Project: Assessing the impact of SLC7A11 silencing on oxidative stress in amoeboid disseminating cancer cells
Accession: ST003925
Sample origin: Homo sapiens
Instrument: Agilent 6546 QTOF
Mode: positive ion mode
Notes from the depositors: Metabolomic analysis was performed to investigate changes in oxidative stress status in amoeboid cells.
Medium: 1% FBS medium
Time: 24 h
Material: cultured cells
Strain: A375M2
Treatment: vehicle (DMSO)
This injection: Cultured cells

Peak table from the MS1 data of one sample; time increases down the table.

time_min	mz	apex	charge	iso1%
7.09	113.070	7.7e3	-	-
7.09	502.986	5.3e3	-	-
7.10	204.038	2.6e4	-	-
7.10	109.004	1.9e4	-	-
7.10	317.119	1.3e4	-	-
7.10	182.056	9.2e3	-	-
7.10	323.129	9.1e3	-	-
7.10	456.824	5.6e3	-	-
7.12	211.142	1.8e4	-	-
7.12	375.198	1.1e4	-	-
7.12	250.136	8.1e3	-	-
7.12	366.077	6.3e3	-	-
7.12	508.000	6.3e3	-	-
7.12	124.086	5.7e3	-	-
7.12	109.075	5.4e3	-	-
7.14	311.152	2.5e4	1	20
7.14	377.123	1.1e4	-	-
7.14	656.963	1.0e4	1	23
7.14	678.945	6.6e3	-	-
7.14	401.212	6.4e3	-	-
7.14	371.227	5.9e3	-	-
7.14	137.070	5.4e3	-	-
7.14	436.976	5.2e3	-	-
7.15	139.086	2.0e4	-	-
7.15	634.984	2.0e4	1	20
7.15	481.002	1.9e4	1	16
7.15	239.032	1.8e4	1	14
7.15	313.221	1.4e4	1	19
7.15	249.082	1.4e4	-	-
7.15	200.119	1.4e4	-	-
7.15	285.037	9.9e3	-	-
7.15	672.930	6.4e3	-	-
7.15	283.066	6.4e3	-	-
7.15	549.144	6.4e3	-	-
7.15	511.198	5.8e3	-	-
7.15	533.171	5.4e3	-	-
7.17	220.934	2.9e4	-	-
7.17	326.130	2.6e4	-	-
7.17	439.111	1.8e4	1	23
7.17	703.124	1.5e4	1	37
7.17	443.044	1.2e4	-	-
7.17	370.126	1.0e4	-	-
7.17	725.101	9.2e3	-	-
7.17	527.162	8.5e3	-	-
7.17	771.266	7.7e3	-	-
7.17	465.031	6.7e3	-	-
7.17	483.136	6.6e3	-	-
7.17	246.126	6.4e3	-	-
7.17	917.034	6.1e3	-	-
7.17	511.190	6.0e3	-	-
7.17	741.072	5.8e3	-	-
7.17	423.134	5.3e3	-	-
7.19	110.975	1.2e4	-	-
7.19	414.995	1.1e4	-	-
7.19	396.895	1.1e4	-	-
7.19	304.148	9.8e3	-	-
7.19	182.109	7.7e3	-	-
7.20	753.099	6.2e3	-	-
7.22	196.124	3.3e4	-	-
7.22	269.056	2.5e4	1	17
7.22	555.158	1.9e4	1	34
7.22	338.094	1.5e4	-	-
7.22	305.132	1.4e4	-	-
7.22	374.914	1.0e4	-	-
7.22	539.181	8.2e3	1	38
7.22	259.127	7.6e3	-	-
7.22	511.131	7.6e3	-	-
7.22	327.129	6.8e3	-	-
7.22	787.113	5.5e3	-	-
7.22	769.067	5.3e3	-	-
7.24	126.061	2.7e4	-	-
7.24	248.076	2.5e4	-	-
7.24	153.101	2.3e4	1	14
7.24	731.119	1.6e4	1	28
7.24	130.056	1.5e4	-	-
7.24	567.179	1.3e4	1	41
7.24	108.043	1.2e4	-	-
7.24	297.092	9.2e3	-	-
7.24	101.070	8.0e3	-	-
7.24	453.279	7.9e3	-	-
7.24	557.177	6.4e3	-	-
7.24	158.080	5.6e3	-	-
7.24	589.165	5.6e3	-	-
7.24	144.064	5.6e3	-	-
7.24	246.204	5.2e3	-	-
7.25	142.085	2.5e4	-	-
7.25	277.137	2.4e4	-	-
7.25	213.085	1.7e4	-	-
7.25	153.065	1.6e4	-	-
7.25	759.115	1.5e4	-	-
7.25	281.073	1.5e4	-	-
7.25	182.043	1.3e4	-	-
7.25	231.132	1.1e4	-	-
7.25	259.090	1.1e4	-	-
7.25	228.114	1.1e4	-	-
7.25	168.064	8.5e3	-	-
7.25	256.111	8.3e3	-	-
7.25	174.075	7.6e3	-	-
7.25	551.164	6.8e3	-	-
7.25	249.144	6.7e3	-	-
7.25	354.125	5.4e3	-	-
7.27	273.142	2.3e4	1	17
7.27	262.163	1.0e4	-	-
7.27	186.184	1.0e4	-	-
7.27	125.070	9.6e3	-	-
7.27	122.059	8.1e3	-	-
7.27	190.070	6.8e3	-	-
7.27	274.121	5.4e3	-	-
7.29	186.075	2.0e4	-	-
7.29	279.068	8.4e3	-	-
7.30	256.164	1.6e4	-	-
7.30	278.145	1.0e4	-	-
7.32	184.115	8.8e3	-	-
7.32	198.961	5.6e3	-	-
7.34	217.117	1.6e4	-	-
7.34	496.968	8.9e3	-	-
7.34	507.202	6.2e3	-	-
7.34	146.080	5.6e3	-	-
7.35	159.064	1.2e4	-	-
7.35	410.274	7.0e3	-	-
7.37	165.030	2.0e4	-	-
7.37	127.062	1.4e4	-	-
7.37	109.004	1.3e4	-	-
7.37	182.056	1.0e4	-	-
7.39	455.025	1.1e4	-	-
7.39	460.982	7.5e3	-	-
7.39	219.006	5.5e3	-	-
7.40	508.996	1.8e4	1	19
7.40	781.093	1.2e4	1	41
7.40	296.119	1.2e4	-	-
7.40	442.238	9.1e3	-	-
7.40	535.196	8.9e3	-	-
7.40	293.042	8.6e3	-	-
7.40	291.099	8.5e3	-	-
7.40	385.216	7.6e3	-	-
7.40	168.083	6.2e3	-	-
7.40	194.102	5.9e3	-	-
7.40	115.086	5.7e3	-	-
7.40	557.119	5.6e3	-	-
7.40	727.124	5.4e3	-	-
7.40	668.994	5.2e3	-	-
7.40	765.128	5.1e3	-	-
7.42	759.115	2.3e4	1	31
7.42	471.039	1.7e4	1	34
7.42	567.176	1.6e4	1	41
7.42	493.030	1.3e4	-	-
7.42	296.122	1.2e4	-	-
7.42	567.188	1.2e4	1	31
7.42	136.038	1.0e4	-	-
7.42	797.060	9.6e3	-	-
7.42	589.167	9.4e3	-	-
7.42	473.028	8.3e3	-	-
7.42	143.088	7.4e3	-	-
7.42	1069.159	6.9e3	-	-
7.42	186.057	6.9e3	-	-
7.42	957.053	6.9e3	-	-
7.42	138.053	6.8e3	-	-
7.42	285.020	6.5e3	-	-
7.42	973.022	6.2e3	-	-
7.42	324.114	5.6e3	-	-
7.42	621.099	5.4e3	-	-
7.42	318.072	5.3e3	-	-
7.42	803.076	5.3e3	-	-
7.42	519.172	5.2e3	-	-
7.42	605.132	5.1e3	-	-
7.44	352.109	3.2e4	1	13
7.44	662.978	2.6e4	1	15
7.44	376.145	2.2e4	1	22
7.44	524.962	1.4e4	-	-
7.44	210.104	1.2e4	-	-
7.44	148.059	1.2e4	-	-
7.44	249.053	9.9e3	-	-
7.44	700.924	7.8e3	-	-
7.44	265.047	7.1e3	-	-
7.44	706.941	5.8e3	-	-
7.44	317.083	5.5e3	-	-
7.44	787.111	5.4e3	-	-
7.45	529.153	2.0e4	-	-
7.45	243.132	1.7e4	-	-
7.45	300.154	1.2e4	-	-
7.45	684.956	9.1e3	-	-
7.45	354.163	7.2e3	-	-
7.45	232.079	6.0e3	-	-
7.45	311.119	5.8e3	-	-
7.45	515.013	5.5e3	-	-
7.45	339.051	5.2e3	-	-
7.45	262.115	5.1e3	-	-
7.47	199.142	1.1e4	-	-
7.47	721.081	6.5e3	-	-
7.49	493.118	2.1e4	1	24
7.49	545.118	8.8e3	-	-
7.49	530.978	7.3e3	-	-
7.50	153.994	1.5e4	-	-
7.50	126.091	8.7e3	-	-
7.50	624.945	7.4e3	-	-
7.50	401.200	6.2e3	-	-
7.50	604.788	6.0e3	-	-
7.50	172.005	5.2e3	-	-
7.52	218.046	2.8e4	1	10
7.52	127.062	7.2e3	-	-
7.52	418.239	7.0e3	-	-
7.54	169.132	2.4e4	1	10
7.54	122.095	1.8e4	-	-
7.54	271.211	1.3e4	-	-
7.54	160.074	1.3e4	-	-
7.54	379.231	9.8e3	1	25
7.54	113.070	9.5e3	-	-
7.54	339.200	7.7e3	-	-
7.54	291.036	6.0e3	-	-
7.55	198.072	1.6e4	-	-
7.55	216.194	9.1e3	-	-
7.55	429.243	5.4e3	-	-
7.57	255.107	2.2e4	-	-
7.57	225.121	7.6e3	-	-
7.57	121.990	5.8e3	-	-
7.57	402.147	5.5e3	-	-
7.59	259.060	3.1e4	-	-
7.59	286.174	2.4e4	1	16
7.59	333.035	6.2e3	-	-
7.59	328.098	5.7e3	-	-
7.59	140.069	5.6e3	-	-
7.59	269.147	5.4e3	-	-
7.60	419.187	2.3e4	-	-
7.62	230.210	5.5e3	-	-
7.64	214.926	1.3e4	-	-
7.64	136.930	8.5e3	-	-
7.64	126.935	8.5e3	-	-
7.64	218.888	7.3e3	-	-
7.64	450.807	6.1e3	-	-
7.65	116.940	2.3e4	-	-
7.65	428.826	1.8e4	-	-
7.65	252.169	1.5e4	-	-
7.65	266.185	1.2e4	-	-
7.65	392.299	7.0e3	-	-
7.67	448.982	2.4e4	1	13
7.67	319.025	2.0e4	-	-
7.67	428.283	1.7e4	-	-
7.67	434.842	9.6e3	-	-
7.67	470.963	8.2e3	-	-
7.67	430.239	7.9e3	-	-
7.67	495.326	7.4e3	-	-
7.67	136.006	5.6e3	-	-
7.67	433.006	5.3e3	-	-
7.69	218.054	1.6e4	-	-
7.69	303.047	8.5e3	-	-
7.69	137.985	6.7e3	-	-
7.69	210.129	6.4e3	-	-
7.69	302.890	5.8e3	-	-
7.70	196.916	9.9e3	-	-
7.70	258.880	6.7e3	-	-
7.72	198.072	2.3e4	1	10
7.72	497.164	9.4e3	-	-
7.72	109.942	8.4e3	-	-
7.72	168.064	7.8e3	-	-
7.74	196.124	2.1e4	-	-
7.74	153.101	1.0e4	-	-
7.74	325.068	9.9e3	-	-
7.74	239.965	9.1e3	1	19
7.74	140.949	8.0e3	-	-
7.74	265.146	6.8e3	-	-
7.75	236.898	3.1e4	-	-
7.75	102.925	2.6e4	-	-
7.75	418.239	2.2e4	1	22
7.75	180.929	1.4e4	-	-
7.75	374.903	8.9e3	-	-
7.75	210.122	7.1e3	-	-
7.75	309.091	6.5e3	-	-
7.75	158.968	5.7e3	-	-
7.77	271.211	1.1e4	1	28
7.77	117.930	9.6e3	-	-
7.77	469.005	6.3e3	-	-
7.77	252.132	6.1e3	-	-
7.79	252.863	6.8e3	-	-
7.79	118.946	6.3e3	-	-
7.79	110.008	6.1e3	-	-
7.80	279.064	1.1e4	-	-
7.80	186.074	1.0e4	-	-
7.82	167.080	2.7e4	1	10
7.82	477.007	1.2e4	-	-
7.82	264.113	1.2e4	1	21
7.82	492.973	7.0e3	-	-
7.82	116.070	6.4e3	-	-
7.82	429.230	5.1e3	-	-
7.84	455.026	3.0e4	1	14
7.84	169.132	2.5e4	1	17
7.84	503.207	1.7e4	1	22
7.84	204.032	1.6e4	-	-
7.84	132.051	1.2e4	-	-
7.84	519.173	9.2e3	-	-
7.84	165.030	9.2e3	-	-
7.84	630.988	9.0e3	-	-
7.84	444.141	8.6e3	-	-
7.84	279.072	7.8e3	-	-
7.84	104.048	7.6e3	-	-
7.84	525.182	6.4e3	-	-
7.84	148.075	6.3e3	-	-
7.84	439.049	5.7e3	-	-
7.84	119.079	5.6e3	-	-
7.84	652.969	5.2e3	-	-
7.85	121.090	3.1e4	-	-
7.85	167.088	2.2e4	-	-
7.85	104.064	1.2e4	-	-
7.85	417.941	7.9e3	-	-
7.85	101.038	7.8e3	-	-
7.85	117.056	7.4e3	-	-
7.85	364.016	6.7e3	-	-
7.85	234.059	6.4e3	-	-
7.87	210.048	1.8e4	1	15
7.87	242.915	1.0e4	-	-
7.87	336.150	7.6e3	-	-
7.89	465.161	2.6e4	1	21
7.89	298.868	1.2e4	-	-
7.89	202.923	1.1e4	-	-
7.89	487.143	9.1e3	1	29
7.89	282.891	7.0e3	-	-
7.90	200.090	1.7e4	-	-
7.90	112.111	1.6e4	-	-
7.90	401.975	1.6e4	-	-
7.90	289.685	1.2e4	-	-
7.90	449.221	7.5e3	1	32
7.90	250.036	6.2e3	-	-
7.90	423.957	6.1e3	-	-
7.92	149.059	3.0e4	-	-
7.92	188.067	2.0e4	-	-
7.92	106.047	1.5e4	-	-
7.92	120.210	8.4e3	-	-
7.92	369.109	8.3e3	-	-
7.92	245.184	7.7e3	-	-
7.92	600.343	6.3e3	-	-
7.92	321.226	5.9e3	-	-
7.94	217.103	2.3e4	1	16
7.94	107.055	2.0e4	-	-
7.94	105.051	1.6e4	-	-
7.94	100.075	9.1e3	-	-
7.94	262.114	6.8e3	-	-
7.94	445.123	5.7e3	-	-
7.94	106.072	5.4e3	-	-
7.95	483.189	3.2e4	1	30
7.95	423.141	1.5e4	-	-
7.95	259.066	1.2e4	-	-
7.95	453.279	7.4e3	-	-
7.95	160.095	7.2e3	-	-
7.95	691.081	6.4e3	-	-
7.95	407.164	6.1e3	-	-
7.97	441.329	3.3e4	1	28
7.97	258.072	2.9e4	-	-
7.97	456.006	2.8e4	1	15
7.97	128.001	2.6e4	-	-
7.97	224.088	1.6e4	-	-
7.97	418.049	1.2e4	1	31
7.97	440.039	1.2e4	-	-
7.97	631.967	1.2e4	1	22
7.97	675.113	1.1e4	1	40
7.97	200.058	8.8e3	-	-
7.97	296.127	8.3e3	-	-
7.97	477.989	8.2e3	-	-
7.97	116.033	7.9e3	-	-
7.97	647.937	7.7e3	-	-
7.97	505.171	6.8e3	-	-
7.97	512.150	6.4e3	-	-
7.97	156.101	5.9e3	-	-
7.97	420.038	5.4e3	-	-
7.99	471.973	1.7e4	1	21
7.99	174.147	1.3e4	-	-
7.99	256.152	8.5e3	-	-
7.99	357.973	6.8e3	-	-
7.99	277.092	6.0e3	-	-
7.99	277.122	5.3e3	-	-
8.00	204.038	1.4e4	-	-
8.00	499.154	8.7e3	-	-
8.00	360.137	8.0e3	-	-
8.00	653.949	7.7e3	-	-
8.00	150.022	7.6e3	-	-
8.00	137.985	6.8e3	-	-
8.00	462.023	6.7e3	-	-
8.00	299.059	5.7e3	-	-
8.00	343.985	5.7e3	-	-
8.00	184.080	5.5e3	-	-
8.00	362.215	5.2e3	-	-
8.02	768.532	2.3e4	1	56
8.02	653.134	1.5e4	-	-
8.02	328.268	1.5e4	-	-
8.02	609.988	1.4e4	1	21
8.02	129.138	1.3e4	-	-
8.02	242.083	1.3e4	-	-
8.02	478.176	1.2e4	-	-
8.02	435.029	9.6e3	-	-
8.02	261.088	9.4e3	-	-
8.02	136.075	9.3e3	-	-
8.02	182.104	8.2e3	-	-
8.02	341.911	6.0e3	-	-
8.02	326.050	5.5e3	-	-
8.04	211.142	3.3e4	1	12
8.04	124.075	2.4e4	1	10
8.04	384.770	2.1e4	2	49
8.04	465.125	1.2e4	-	-
8.04	353.215	1.1e4	-	-
8.04	185.098	9.5e3	-	-
8.04	155.996	5.6e3	-	-
8.04	696.281	5.2e3	-	-
